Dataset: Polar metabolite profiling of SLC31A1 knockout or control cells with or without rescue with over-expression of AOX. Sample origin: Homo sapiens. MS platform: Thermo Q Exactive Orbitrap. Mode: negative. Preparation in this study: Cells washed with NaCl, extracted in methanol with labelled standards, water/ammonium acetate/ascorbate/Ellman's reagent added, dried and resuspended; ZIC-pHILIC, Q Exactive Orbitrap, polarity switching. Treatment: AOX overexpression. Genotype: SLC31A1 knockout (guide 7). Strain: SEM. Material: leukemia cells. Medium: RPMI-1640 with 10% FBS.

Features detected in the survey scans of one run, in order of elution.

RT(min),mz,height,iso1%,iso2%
17.92,140.978,1.5e6,-,-
17.92,877.714,1.4e6,-,-
17.92,82.975,1.1e6,-,-
17.92,526.829,8.7e5,-,-
17.92,950.694,8.3e5,-,-
17.92,767.419,7.2e5,-,-
17.92,522.864,7.0e5,11,-
17.92,838.063,6.8e5,-,-
17.92,375.923,6.1e5,-,-
17.92,789.743,5.1e5,-,-
17.92,706.785,4.5e5,-,-
17.92,185.976,4.4e5,-,-
17.92,99.006,3.9e5,-,-
17.92,165.973,2.9e5,-,-
17.92,168.962,2.8e5,-,-
17.92,812.749,2.7e5,-,-
17.92,984.180,2.1e5,-,-
17.92,971.696,2.0e5,-,-
17.92,70.313,1.7e5,-,-
17.92,122.931,1.4e5,-,-
17.92,400.656,1.4e5,-,-
17.92,590.815,1.3e5,-,-
17.92,587.853,1.3e5,-,-
17.92,246.942,1.2e5,-,-
17.92,70.312,1.1e5,-,-
17.92,540.821,1.1e5,-,-
17.92,434.857,1.0e5,-,-
17.92,318.915,9.5e4,-,-
17.94,666.283,6.4e5,87,-
17.94,654.791,5.9e5,-,-
17.94,334.929,1.5e5,-,-
17.94,256.927,1.2e6,-,-
17.94,336.901,1.0e6,-,-
17.94,343.897,6.7e5,-,-
17.94,860.053,6.2e5,-,-
17.94,228.920,5.6e5,-,-
17.94,845.231,4.3e5,-,-
17.94,673.800,4.1e5,-,-
17.94,686.782,4.1e5,-,-
17.94,696.775,3.6e5,-,-
17.94,683.778,3.3e5,-,-
17.94,454.352,3.2e5,-,-
17.94,388.888,2.8e5,-,-
17.94,225.969,2.5e5,-,-
17.94,138.999,2.0e5,-,-
17.94,356.905,1.4e5,-,-
17.94,648.121,1.4e5,-,-
17.94,369.386,1.3e5,-,-
17.94,661.451,1.2e5,-,-
17.94,386.881,9.7e4,-,-
17.94,417.863,9.0e4,-,-
17.94,614.305,7.9e4,-,-
17.96,613.803,1.2e6,-,-
17.96,400.814,2.6e5,-,-
17.96,334.855,2.2e5,-,-
17.96,228.913,1.8e5,-,-
17.96,440.924,1.3e5,-,-
17.96,268.895,8.9e4,-,-
17.96,469.853,8.1e4,-,-
17.96,350.978,7.3e4,-,-
17.97,482.872,1.3e6,8,-
17.97,754.089,8.8e5,-,-
17.97,719.768,8.6e5,-,-
17.97,789.409,8.2e5,-,-
17.97,719.266,6.1e5,-,-
17.97,633.298,5.5e5,65,-
17.97,468.856,4.8e5,-,-
17.97,270.929,4.2e5,-,-
17.97,825.232,4.0e5,-,-
17.97,167.961,3.5e5,-,-
17.97,767.753,3.4e5,-,-
17.97,334.876,3.4e5,-,-
17.97,932.700,3.0e5,-,-
17.97,315.402,2.7e5,-,-
17.97,127.004,2.6e5,-,-
17.97,754.423,2.6e5,-,-
17.97,698.277,2.0e5,-,-
17.97,227.022,1.7e5,-,-
17.97,403.879,1.5e5,-,-
17.97,87.974,1.3e5,-,-
17.97,161.976,1.0e5,-,-
17.97,527.331,9.5e4,-,-
17.97,295.923,7.7e4,-,-
17.99,228.909,2.0e5,-,-
17.99,294.770,1.3e5,-,-
17.99,667.286,9.0e4,-,-
17.99,206.950,1.2e6,-,-
17.99,732.095,8.0e5,-,-
17.99,162.969,5.9e5,-,-
17.99,726.781,3.3e5,-,-
17.99,779.765,3.1e5,-,-
17.99,294.887,3.0e5,-,-
17.99,103.413,2.3e5,-,-
17.99,420.865,2.0e5,-,-
17.99,211.953,2.0e5,-,-
17.99,229.022,1.9e5,-,-
17.99,271.946,1.7e5,-,-
17.99,84.991,1.7e5,-,-
17.99,102.990,1.7e5,-,-
17.99,803.408,1.6e5,-,-
